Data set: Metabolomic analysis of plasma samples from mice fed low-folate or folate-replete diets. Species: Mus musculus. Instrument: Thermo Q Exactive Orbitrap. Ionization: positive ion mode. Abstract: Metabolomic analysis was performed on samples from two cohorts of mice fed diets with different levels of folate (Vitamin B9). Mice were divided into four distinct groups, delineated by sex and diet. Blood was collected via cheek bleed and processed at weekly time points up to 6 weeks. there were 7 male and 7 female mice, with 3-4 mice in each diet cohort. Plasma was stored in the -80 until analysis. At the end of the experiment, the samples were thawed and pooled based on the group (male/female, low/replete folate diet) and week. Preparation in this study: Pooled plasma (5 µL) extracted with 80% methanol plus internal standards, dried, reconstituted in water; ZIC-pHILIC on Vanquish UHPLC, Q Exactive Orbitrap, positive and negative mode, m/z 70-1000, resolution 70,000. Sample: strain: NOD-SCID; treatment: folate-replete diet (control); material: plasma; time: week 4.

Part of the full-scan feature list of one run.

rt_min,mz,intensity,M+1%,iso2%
10.95,755.769,4.3e5,-,-
10.97,901.628,4.2e5,-,-
10.97,136.105,2.0e5,-,-
10.99,755.144,6.9e5,-,-
11.01,755.634,8.7e5,-,-
11.01,798.725,8.5e5,-,-
11.01,735.803,7.8e5,-,-
11.03,776.568,6.1e5,-,-
11.05,735.697,6.0e5,-,-
11.05,873.668,4.9e5,-,-
11.05,776.597,4.5e5,-,-
11.05,773.209,2.9e5,-,-
11.05,790.620,2.6e5,-,-
11.07,776.540,8.0e5,-,-
11.07,755.686,7.9e5,-,-
11.07,846.584,4.2e5,-,-
11.07,776.480,4.0e5,-,-
11.07,735.909,3.5e5,-,-
11.09,735.853,8.8e5,-,-
11.09,776.649,7.8e5,-,-
11.09,754.447,6.3e5,-,-
11.09,716.780,6.1e5,-,-
11.09,735.452,5.1e5,-,-
11.09,776.373,4.8e5,-,-
11.09,755.743,4.7e5,-,-
11.09,734.171,3.9e5,-,-
11.11,798.870,6.5e5,-,-
11.11,716.376,6.0e5,-,-
11.11,809.585,3.3e5,-,-
11.11,380.857,3.3e5,-,-
11.11,822.161,2.6e5,-,-
11.11,278.909,2.5e5,-,-
11.13,755.875,7.1e5,-,-
11.13,798.927,4.9e5,-,-
11.13,759.304,4.5e5,-,-
11.13,873.481,4.0e5,-,-
11.13,836.606,3.7e5,-,-
11.13,773.707,2.5e5,-,-
11.17,735.311,8.2e5,-,-
11.17,798.754,5.0e5,-,-
11.21,735.776,6.8e5,-,-
11.21,716.861,4.6e5,-,-
11.21,753.301,3.7e5,-,-
11.23,755.769,7.8e5,-,-
11.23,847.105,5.3e5,-,-
11.24,309.165,5.4e5,-,-
11.24,776.762,5.2e5,-,-
11.24,755.197,4.0e5,-,-
11.26,776.649,8.9e5,-,-
11.26,142.948,3.9e5,-,-
11.26,796.618,3.1e5,-,-
11.28,798.727,7.6e5,-,-
11.28,931.784,3.8e5,-,-
11.30,873.577,6.2e5,-,-
11.30,205.118,5.4e5,-,-
11.30,734.567,5.1e5,-,-
11.30,759.079,3.6e5,-,-
11.32,847.011,6.0e5,-,-
11.32,291.130,5.3e5,-,-
11.32,753.929,4.9e5,-,-
11.34,175.144,7.0e5,-,-
11.34,798.785,7.0e5,-,-
11.34,776.731,6.3e5,-,-
11.34,736.299,4.7e5,-,-
11.36,776.567,6.5e5,-,-
11.36,822.397,4.8e5,-,-
11.36,716.987,4.8e5,-,-
11.36,874.758,3.3e5,-,-
11.40,717.062,5.0e5,-,-
11.42,735.724,5.6e5,-,-
11.42,165.088,3.2e5,-,-
11.44,901.594,2.6e5,-,-
11.46,254.161,7.4e5,-,-
11.46,755.550,4.3e5,-,-
11.46,822.804,2.8e5,-,-
11.46,176.961,2.7e5,-,-
11.48,755.578,4.7e5,-,-
11.50,221.149,5.2e5,-,-
11.50,797.587,3.6e5,-,-
11.50,130.050,2.1e5,-,-
11.52,798.756,4.4e5,-,-
11.52,283.019,3.9e5,-,-
11.54,733.856,3.3e5,-,-
11.54,704.577,2.8e5,-,-
11.54,496.339,2.7e5,-,-
11.54,836.607,2.6e5,-,-
11.54,242.642,2.3e5,-,-
11.54,814.685,2.3e5,-,-
11.56,430.098,1.0e6,-,-
11.56,431.102,7.8e5,-,-
11.56,847.256,5.2e5,-,-
11.56,524.371,3.0e5,-,-
11.56,434.105,2.8e5,-,-
11.56,298.052,2.8e5,-,-
11.60,449.076,1.0e6,-,-
11.60,755.637,3.6e5,-,-
11.60,814.628,3.2e5,-,-
11.62,112.087,3.5e5,-,-
11.62,212.105,1.6e5,-,-
11.64,277.103,7.5e5,-,-
